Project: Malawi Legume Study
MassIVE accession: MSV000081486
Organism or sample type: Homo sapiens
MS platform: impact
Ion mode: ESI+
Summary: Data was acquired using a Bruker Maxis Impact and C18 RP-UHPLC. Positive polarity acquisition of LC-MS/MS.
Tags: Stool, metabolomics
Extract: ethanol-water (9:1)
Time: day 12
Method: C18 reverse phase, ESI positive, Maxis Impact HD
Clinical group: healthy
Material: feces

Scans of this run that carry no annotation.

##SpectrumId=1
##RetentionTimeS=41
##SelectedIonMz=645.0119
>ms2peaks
138.058	29
144.063	32
169.016	37
247.930	24
295.950	24
320.114	22
348.104	26
357.233	21
363.028	21
366.847	21
375.441	23
402.091	22
403.970	27
420.849	20
434.000	31
449.954	28
459.682	21
460.967	25
462.651	24
486.162	27
499.604	24
528.033	24
532.477	24
559.272	30
580.670	21
583.873	23
628.841	27
645.015	100

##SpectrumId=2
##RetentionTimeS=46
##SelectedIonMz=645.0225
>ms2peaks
75.045	67
191.025	39
218.031	47
267.063	44
318.972	42
321.236	33
330.966	45
345.894	47
375.041	36
375.834	36
379.784	33
430.443	42
434.029	42
434.482	33
453.467	45
464.987	36
478.206	42
487.427	33
492.072	41
517.273	34
570.145	41
580.636	31
600.034	50
605.515	37
607.492	31
626.896	61
640.341	31
645.016	100

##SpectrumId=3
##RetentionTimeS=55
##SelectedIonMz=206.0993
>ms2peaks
115.053	2
118.064	13
130.065	2
132.079	5
143.073	4
144.080	12
146.060	27
147.062	3
159.089	3
170.059	4
188.070	100
189.074	10

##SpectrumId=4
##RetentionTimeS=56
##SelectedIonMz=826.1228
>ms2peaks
188.071	18
203.050	13
205.097	32
243.941	5
246.983	5
262.028	5
388.393	6
419.933	4
428.307	7
434.996	5
475.975	4
480.397	5
493.952	5
526.516	5
559.963	5
575.108	6
606.946	5
610.144	7
615.517	7
622.028	100
623.035	15
625.946	8
644.007	22
654.019	5
677.545	5
728.037	7
735.237	5
789.132	5

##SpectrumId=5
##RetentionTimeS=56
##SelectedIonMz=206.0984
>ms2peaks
115.056	2
117.060	2
118.066	9
132.080	6
142.064	4
143.072	6
144.081	10
146.060	44
147.064	5
159.094	6
160.094	2
170.058	3
188.069	100
189.075	11

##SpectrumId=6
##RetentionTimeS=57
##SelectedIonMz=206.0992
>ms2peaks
118.066	10
132.082	6
142.064	4
143.071	6
144.080	15
146.059	36
147.063	3
159.090	9
170.060	3
188.070	100
189.072	13

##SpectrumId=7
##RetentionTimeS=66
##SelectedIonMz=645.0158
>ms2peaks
191.012	52
216.984	45
268.064	100
271.981	59
286.194	48
291.048	43
320.036	45
357.234	57
357.889	55
361.938	41
363.948	48
370.236	70
375.007	45
421.022	52
424.843	52
440.971	52
449.875	61
460.771	52
470.821	75
482.083	89
498.887	39
498.916	43
501.363	43
517.674	77
519.538	43
530.293	52
544.146	73
633.004	64

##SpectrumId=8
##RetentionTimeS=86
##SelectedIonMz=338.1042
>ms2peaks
120.100	12
176.061	14
201.042	12
205.025	12
217.006	20
225.050	18
232.082	16
258.054	20
259.946	16
263.100	13
273.057	10
275.849	22
284.077	17
286.035	12
295.911	13
297.018	11
305.220	12
313.208	14
313.953	12
314.216	10
314.989	16
316.838	16
317.909	12
318.013	14
323.136	15
331.203	12
336.384	13
338.105	100

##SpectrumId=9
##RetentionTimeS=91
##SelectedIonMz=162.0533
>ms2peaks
78.927	9
99.130	5
116.035	8
116.984	5
134.061	12
139.982	7
142.966	7
144.037	6
144.053	6
159.031	8
162.053	100

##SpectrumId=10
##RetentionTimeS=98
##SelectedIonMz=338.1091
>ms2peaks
128.054	17
130.064	77
162.056	35
174.039	22
195.027	19
238.033	16
245.008	15
256.891	16
256.996	19
275.002	14
281.982	17
282.024	28
291.038	20
294.932	17
299.947	14
303.739	21
310.032	14
312.030	43
315.941	12
315.964	16
318.959	19
322.939	25
331.225	19
336.225	16
338.108	100

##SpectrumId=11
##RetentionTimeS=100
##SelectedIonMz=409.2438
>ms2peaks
98.059	11
126.055	7
214.127	4
215.022	2
215.137	29
216.139	4
233.936	3
264.023	3
273.042	3
286.851	3
295.023	5
307.033	3
312.154	6
312.195	22
313.196	8
330.930	4
339.214	3
342.969	3
349.968	3
351.427	5
362.380	2
364.402	2
366.161	2
373.967	2
379.979	3
383.229	3
397.014	2
409.242	100

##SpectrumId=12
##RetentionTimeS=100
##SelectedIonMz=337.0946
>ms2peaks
84.960	100
98.989	76
123.119	51
130.071	39
136.990	41
179.114	41
182.980	53
192.940	37
208.027	55
210.129	37
214.874	41
218.030	33
219.089	35
245.034	39
257.063	45
282.037	37
286.109	69
298.966	41
306.049	31
307.054	51
310.891	35
313.196	47
315.993	57

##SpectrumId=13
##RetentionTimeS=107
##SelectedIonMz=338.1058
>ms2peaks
164.982	23
188.106	15
242.040	15
256.875	15
256.975	18
264.921	20
275.888	19
282.838	17
313.204	21
319.173	32
320.193	16
338.107	100

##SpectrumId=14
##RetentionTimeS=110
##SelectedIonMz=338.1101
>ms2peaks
128.983	16
130.069	19
133.048	13
133.927	16
140.070	16
178.073	34
187.060	19
192.942	16
209.034	17
209.162	16
234.941	14
234.980	13
236.960	13
260.986	22
265.012	14
278.970	20
289.945	15
291.015	17
294.112	16
296.033	18
302.926	21
320.983	25
321.216	19
326.106	20
327.038	12
331.210	14
333.363	15
338.108	100

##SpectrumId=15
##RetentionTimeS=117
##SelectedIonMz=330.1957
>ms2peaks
86.098	26
103.040	11
149.061	30
156.076	100
183.146	35
195.117	16
197.136	11
211.140	40
215.128	20
215.966	14
225.131	32
240.880	11
251.063	17
269.085	11
270.899	12
274.115	14
274.158	57
280.014	15
282.936	13
291.961	14
294.153	14
304.138	11
310.993	12
312.193	28
316.900	11
321.194	12
328.327	12
330.196	20

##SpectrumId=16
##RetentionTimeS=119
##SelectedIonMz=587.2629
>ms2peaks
75.049	11
108.047	9
117.053	8
126.055	14
138.055	13
168.065	23
186.074	33
204.086	100
300.858	8
321.997	8
366.141	16
372.942	8
390.140	9
419.812	8
424.969	10
434.190	8
442.012	8
459.243	50
461.228	10
473.891	8
482.954	8
483.187	8
491.116	8
509.562	13
512.193	11
512.244	9
560.850	8
567.992	14

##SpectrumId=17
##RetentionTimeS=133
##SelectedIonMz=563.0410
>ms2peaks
92.049	5
156.009	8
157.014	5
172.114	7
175.121	7
185.113	5
230.064	7
233.999	5
258.104	5
259.132	6
271.038	9
290.002	5
293.012	100
294.018	18
295.010	26
297.125	5
363.013	12
363.863	5
408.215	5
422.388	5
430.001	9
434.683	6
434.913	5
446.961	5
450.084	5
456.988	5
497.117	6
514.867	7

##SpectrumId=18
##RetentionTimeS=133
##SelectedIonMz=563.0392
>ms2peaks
116.070	2
156.008	6
163.046	3
239.160	4
258.124	2
271.032	6
293.011	100
293.132	2
294.015	13
295.009	10
323.093	2
334.039	4
336.914	2
345.005	2
363.006	3
379.020	2
396.698	2
403.085	2
419.031	3
467.938	2
500.989	2
516.948	2
559.494	2

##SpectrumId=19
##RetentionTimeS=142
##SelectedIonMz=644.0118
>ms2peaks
75.051	9
138.058	9
179.917	7
204.092	6
228.086	8
242.078	10
246.985	7
270.107	8
294.884	7
434.926	9
453.929	8
481.251	7
495.296	6
508.025	6
511.363	8
538.893	10
542.520	8
550.576	7
562.015	7
568.715	8
576.061	7
583.833	7
589.149	7
600.285	7
622.029	14
628.371	7
641.020	11
644.013	100

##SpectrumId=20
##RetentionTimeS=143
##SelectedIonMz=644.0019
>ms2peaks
190.082	6
209.144	6
281.051	6
301.966	7
314.103	8
352.876	7
358.875	6
362.017	9
379.222	9
404.459	7
410.793	8
414.038	9
452.889	9
465.232	10
472.201	9
488.181	8
500.103	9
510.335	12
527.258	6
540.993	9
544.972	6
545.907	6
553.791	6
564.208	7
571.384	9
578.199	7
640.998	6
644.002	100

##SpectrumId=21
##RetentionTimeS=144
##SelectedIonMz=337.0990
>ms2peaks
105.048	4
125.044	6
129.101	4
171.046	6
191.084	4
193.168	5
204.069	4
205.039	7
209.049	5
224.071	4
264.919	4
266.065	6
269.909	4
270.897	8
271.043	5
272.058	4
283.026	4
287.973	4
294.891	7
297.923	9
307.189	5
310.926	7
315.040	10
319.120	4
319.167	4
330.949	4
335.215	4
337.104	100

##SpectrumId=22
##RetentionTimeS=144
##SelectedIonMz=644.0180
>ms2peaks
126.054	14
149.068	7
178.129	11
183.000	8
186.075	8
309.013	8
311.948	13
324.077	9
392.994	10
394.852	10
397.389	10
438.154	9
443.066	12
451.369	7
458.933	8
475.066	7
476.716	9
495.104	9
518.393	7
519.625	8
535.641	9
539.349	7
550.486	9
573.710	7
596.846	9
602.016	14
623.245	8
644.016	100

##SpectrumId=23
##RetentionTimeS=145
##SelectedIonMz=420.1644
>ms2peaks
116.071	20
123.043	7
140.044	5
149.046	5
151.040	49
152.038	13
161.049	4
164.068	4
165.054	14
167.065	4
186.990	4
191.019	4
194.970	4
210.013	6
237.091	5
269.108	5
271.041	5
287.085	34
305.099	100
306.073	8
313.150	4
335.045	4
348.950	6
350.170	5
352.240	7
358.035	4
418.215	6
420.165	12

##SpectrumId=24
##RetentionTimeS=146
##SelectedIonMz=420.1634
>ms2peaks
116.074	5
123.040	3
139.041	4
141.064	4
149.060	9
151.039	27
152.042	6
165.052	12
169.074	4
177.053	6
203.027	3
209.941	3
251.068	5
266.014	3
271.048	8
287.087	29
288.099	6
289.102	4
305.101	100
306.103	27
313.940	4
316.017	3
337.201	3
339.214	3
345.034	4
350.053	3
400.459	3
420.161	17

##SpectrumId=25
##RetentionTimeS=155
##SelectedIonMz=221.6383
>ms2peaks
100.076	7
107.051	100
121.064	20
122.072	4
123.116	5
125.058	6
130.065	4
131.983	7
132.064	5
148.984	5
149.012	5
149.060	4
155.073	5
163.047	5
175.003	4
176.982	5
179.000	4
179.059	6
180.949	5
188.070	5
194.986	5
198.963	5
199.991	4
202.872	3
206.115	39
207.117	6
209.130	6

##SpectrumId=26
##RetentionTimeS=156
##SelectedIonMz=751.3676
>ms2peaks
98.061	4
138.054	43
139.058	13
168.064	38
169.063	4
171.117	6
181.098	8
186.071	17
199.105	7
204.085	56
217.081	5
227.169	4
294.182	13
312.195	5
366.137	100
367.144	15
368.138	5
407.244	6
527.279	6
538.367	6
545.297	35
589.308	11
589.832	6
608.939	5
656.677	4
670.352	4
670.846	5
671.351	5

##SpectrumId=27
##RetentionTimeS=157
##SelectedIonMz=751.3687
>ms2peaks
126.052	8
138.055	36
168.065	35
171.113	5
181.096	8
186.075	14
188.147	4
199.106	17
199.179	5
204.086	49
205.088	7
294.177	8
324.221	4
366.139	100
367.140	11
427.218	5
517.667	4
545.227	6
545.287	23
546.297	9
569.225	4
589.329	4
599.477	4
668.546	5
669.220	4
670.349	8
670.848	9
751.371	12

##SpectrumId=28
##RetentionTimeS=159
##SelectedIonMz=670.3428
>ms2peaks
126.056	42
138.055	36
144.064	8
168.065	9
176.077	8
181.090	7
186.076	21
199.106	11
199.177	12
204.086	100
205.099	7
284.191	9
294.182	14
312.190	9
339.193	13
355.164	8
365.078	7
366.137	11
426.228	14
445.021	8
512.953	11
518.919	7
540.009	9
545.293	16
564.990	9
615.397	9
622.014	10
649.169	8

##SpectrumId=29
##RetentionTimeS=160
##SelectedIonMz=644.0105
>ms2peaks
209.063	9
242.110	9
269.115	9
275.182	9
322.980	9
329.984	11
370.010	9
399.463	10
429.979	9
464.092	9
466.076	9
471.072	9
475.227	11
489.084	9
492.921	11
507.592	11
520.994	9
521.155	9
521.204	10
522.041	24
539.009	13
543.491	10
546.113	9
568.635	10
574.537	10
628.039	12
633.703	13
644.015	100

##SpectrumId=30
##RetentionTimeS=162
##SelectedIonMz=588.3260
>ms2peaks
136.106	6
164.106	25
165.112	6
178.046	8
181.075	6
206.116	33
226.072	7
283.009	6
319.089	6
366.086	6
386.238	9
441.059	6
442.264	9
449.915	6
455.492	9
461.162	6
464.320	6
492.369	7
518.069	6
519.210	11
525.236	6
528.641	7
533.205	8
534.296	48
535.303	15
565.305	6
586.278	8
588.328	100

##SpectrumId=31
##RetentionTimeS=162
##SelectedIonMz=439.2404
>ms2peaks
119.051	16
129.139	8
147.044	100
148.046	13
164.021	6
201.061	7
204.102	55
205.104	10
206.119	12
218.121	9
218.976	6
248.957	6
256.117	7
274.195	11
275.167	12
277.191	8
291.057	14
292.202	67
293.206	9
294.210	9
295.042	6
323.097	9
347.104	6
388.714	6
422.160	10
422.215	6
437.225	6
439.242	41

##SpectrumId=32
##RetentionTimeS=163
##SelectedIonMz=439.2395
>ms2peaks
119.049	10
131.048	4
140.071	4
141.025	4
147.043	100
148.045	5
201.055	17
203.120	6
204.099	76
205.095	4
206.115	12
221.124	5
223.141	5
224.026	5
265.083	6
275.174	14
276.178	4
277.191	17
283.019	4
292.198	60
293.197	11
294.215	21
323.090	19
339.208	8
369.201	4
370.265	5
397.948	4
422.158	11

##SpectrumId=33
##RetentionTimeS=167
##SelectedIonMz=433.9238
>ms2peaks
119.050	12
147.043	100
178.907	2
203.130	3
204.100	51
207.105	2
214.883	3
218.118	6
221.126	4
260.142	2
274.193	4
275.169	21
292.200	33
304.937	2
321.213	2
344.950	2
361.042	3
367.172	3
396.223	4
421.212	3
431.510	2

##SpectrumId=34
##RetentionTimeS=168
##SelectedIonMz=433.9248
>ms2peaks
98.061	4
111.050	3
119.049	8
126.058	4
147.043	100
155.111	3
183.144	2
184.154	3
195.109	3
203.119	3
204.100	56
218.115	8
221.004	3
221.119	3
225.037	2
251.106	4
275.177	14
292.201	32
299.141	2
299.867	2
344.033	2
374.344	3
378.739	3
388.679	2
391.226	2
416.135	2
421.208	3
423.743	2

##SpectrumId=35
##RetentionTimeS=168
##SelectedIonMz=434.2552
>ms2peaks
97.065	5
109.078	5
110.072	8
119.050	17
129.138	4
147.044	100
156.075	5
163.017	4
174.957	4
183.149	5
203.112	7
204.099	45
235.171	4
259.975	5
267.896	5
274.195	5
275.171	14
292.200	43
292.268	6
305.101	5
318.191	5
320.138	5
321.185	5
353.077	6
392.453	5
405.999	4
419.197	5
421.203	8

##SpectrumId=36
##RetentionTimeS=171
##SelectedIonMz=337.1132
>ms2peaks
86.097	100
117.020	30
117.056	26
120.080	30
133.099	35
153.016	24
163.108	26
176.104	39
201.995	25
216.072	27
223.127	20
228.953	31
233.161	74
234.162	20
237.031	24
250.937	21
255.089	21
255.118	27
295.062	24
301.124	38
307.109	33
313.023	23
317.146	35
321.141	32
330.933	24
332.219	50
333.711	31
335.110	40

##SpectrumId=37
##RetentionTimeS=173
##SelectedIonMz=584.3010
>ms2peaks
128.125	4
147.044	25
148.046	6
164.107	29
165.103	5
169.079	5
177.053	4
182.112	9
204.100	40
205.113	5
273.161	5
275.174	11
276.172	7
292.955	5
384.220	17
385.232	4
423.018	4
438.242	16
448.127	5
516.861	5
530.263	52
531.280	20
548.269	4
566.290	5
567.234	6
581.223	5
581.356	7
584.297	100

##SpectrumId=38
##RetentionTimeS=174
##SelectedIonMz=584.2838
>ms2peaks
119.049	19
147.044	58
164.107	66
192.077	14
198.114	16
203.106	15
204.105	50
207.057	13
270.111	13
292.199	16
340.961	14
370.971	13
384.091	14
384.227	57
385.218	14
398.098	18
400.493	14
402.435	13
404.914	12
438.241	35
468.226	13
520.137	16
530.223	12
530.265	100
531.212	18
531.263	20
548.277	15
548.351	14

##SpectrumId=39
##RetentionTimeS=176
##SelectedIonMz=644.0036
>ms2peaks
156.114	10
169.145	11
178.121	8
186.074	8
196.131	8
201.112	8
247.009	9
251.096	10
270.095	10
335.029	10
437.026	10
439.698	8
470.030	9
477.565	8
516.048	8
517.059	9
521.483	13
526.762	10
536.034	10
540.403	11
547.248	10
549.376	8
552.547	11
601.444	12
602.014	9
603.155	9
635.948	8
644.007	100

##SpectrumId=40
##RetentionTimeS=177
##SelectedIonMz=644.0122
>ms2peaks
162.030	8
181.064	10
215.142	14
281.045	9
322.221	10
334.172	9
337.033	11
341.211	7
349.070	7
350.906	10
414.241	10
422.269	9
437.972	9
453.452	9
463.734	9
473.023	10
476.942	8
501.025	9
514.210	10
551.848	9
569.257	10
570.867	7
573.700	7
582.701	10
595.405	10
626.159	7
641.011	10
644.011	100

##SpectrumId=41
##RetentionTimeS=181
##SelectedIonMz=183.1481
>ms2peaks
81.071	4
85.068	8
97.971	10
108.092	5
113.954	4
114.969	5
118.946	4
131.957	4
131.975	14
141.958	11
142.962	3
145.990	5
148.981	7
150.020	4
155.122	3
156.137	100
159.947	3
159.967	15
174.014	5
176.983	3
183.146	54

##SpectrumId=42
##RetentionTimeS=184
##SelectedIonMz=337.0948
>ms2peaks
84.963	61
95.089	45
116.070	68
120.046	66
129.100	45
137.067	50
165.071	91
170.995	75
179.008	100
179.074	48
195.951	45
199.114	50
207.974	59
224.048	52
241.900	50
244.864	48
246.046	64
246.903	52
265.932	93
266.111	91
277.142	68
301.000	61
307.017	77
315.001	50
320.382	95
323.156	66
331.339	55
335.165	64

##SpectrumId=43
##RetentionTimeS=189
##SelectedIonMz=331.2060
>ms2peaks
105.037	7
136.000	9
149.059	10
162.104	6
169.038	7
175.027	7
175.999	5
177.018	5
180.933	7
193.061	6
225.048	6
226.150	9
231.057	6
251.174	5
262.935	6
268.852	6
299.038	8
301.188	7
304.165	10
307.903	8
309.016	6
311.071	9
314.122	7
316.131	6
327.087	5
329.163	5
329.195	20
331.207	100

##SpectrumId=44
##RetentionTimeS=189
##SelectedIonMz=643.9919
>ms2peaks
156.071	58
211.148	56
248.163	60
256.052	60
257.060	58
263.991	60
299.046	63
301.083	56
365.653	60
376.684	63
393.417	79
395.166	56
398.768	63
406.414	77
415.706	70
424.203	74
444.074	72
462.100	100
463.197	58
472.958	65
478.910	56
503.167	100
504.466	58
508.480	81
537.880	56
555.363	58
592.246	67
622.013	81

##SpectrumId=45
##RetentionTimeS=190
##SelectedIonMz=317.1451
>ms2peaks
122.065	11
134.060	13
136.075	14
149.058	69
150.039	9
150.063	13
166.048	11
169.074	9
181.087	13
186.087	13
188.070	34
200.108	23
212.085	10
212.163	11
214.089	30
227.119	13
228.097	27
232.928	12
242.076	10
256.094	100
274.111	13
274.866	14
277.078	9
284.088	32
299.138	62
300.138	18
302.103	87
307.133	11

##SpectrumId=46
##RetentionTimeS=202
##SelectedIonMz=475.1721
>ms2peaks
84.083	6
110.069	5
142.087	4
168.072	5
183.096	4
189.090	4
196.073	7
196.096	5
225.130	4
229.154	5
238.108	5
240.123	6
251.132	5
271.146	7
284.116	7
299.137	100
300.136	13
301.157	5
311.004	5
315.033	5
319.030	5
321.133	5
384.996	6
429.991	5
431.994	5
432.678	5
438.249	4
475.172	16

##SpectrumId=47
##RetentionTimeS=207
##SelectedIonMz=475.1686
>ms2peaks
169.882	6
177.056	6
204.026	7
206.043	6
213.907	6
224.136	7
226.103	9
229.154	7
229.974	6
257.133	8
273.087	8
283.182	7
299.139	100
300.089	7
300.144	26
315.150	10
364.215	8
370.733	7
375.233	6
381.466	6
382.317	7
393.983	9
394.257	6
398.867	6
432.854	7
433.188	8
448.072	6
475.164	22

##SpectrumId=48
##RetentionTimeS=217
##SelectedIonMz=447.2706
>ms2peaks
99.988	6
103.056	5
117.999	7
147.120	5
159.115	5
183.112	6
187.966	7
190.082	5
191.053	5
208.104	6
228.906	10
243.003	5
275.100	5
295.071	8
340.064	5
347.409	6
365.155	9
386.672	6
396.277	5
403.225	7
422.147	5
425.103	6
430.297	10
432.777	8
433.510	5
444.269	7
445.207	5
447.270	100

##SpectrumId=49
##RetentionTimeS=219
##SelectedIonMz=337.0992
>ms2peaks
140.072	4
158.987	5
175.151	4
180.017	5
198.984	5
225.094	4
231.134	4
244.861	4
248.919	4
251.034	7
253.110	5
263.047	4
263.158	4
268.903	4
273.891	4
289.030	4
294.898	5
298.326	5
305.100	4
307.122	4
317.030	5
321.878	7
323.047	6
325.149	5
328.922	5
331.009	4
331.214	11
337.101	100

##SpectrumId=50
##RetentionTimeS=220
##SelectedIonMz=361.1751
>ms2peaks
147.110	8
169.087	11
185.106	8
196.074	8
197.089	10
199.125	8
208.096	11
212.107	9
225.081	10
226.082	8
227.114	13
239.083	8
240.091	7
243.112	10
255.113	75
256.097	8
256.131	8
269.132	8
297.122	100
298.123	16
302.132	8
315.134	63
316.138	9
329.133	7
337.198	13
343.159	26
344.143	12
361.171	76

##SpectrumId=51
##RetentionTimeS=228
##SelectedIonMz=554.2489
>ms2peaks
141.060	8
167.091	10
227.101	8
234.065	8
295.189	9
335.662	10
337.413	8
339.217	9
357.221	8
357.874	9
392.140	9
411.004	10
424.070	8
426.987	12
436.008	10
437.215	9
440.973	8
448.285	14
464.246	10
467.158	10
489.014	8
500.227	8
510.992	8
518.222	8
528.887	9
533.230	10
536.226	8
554.245	100
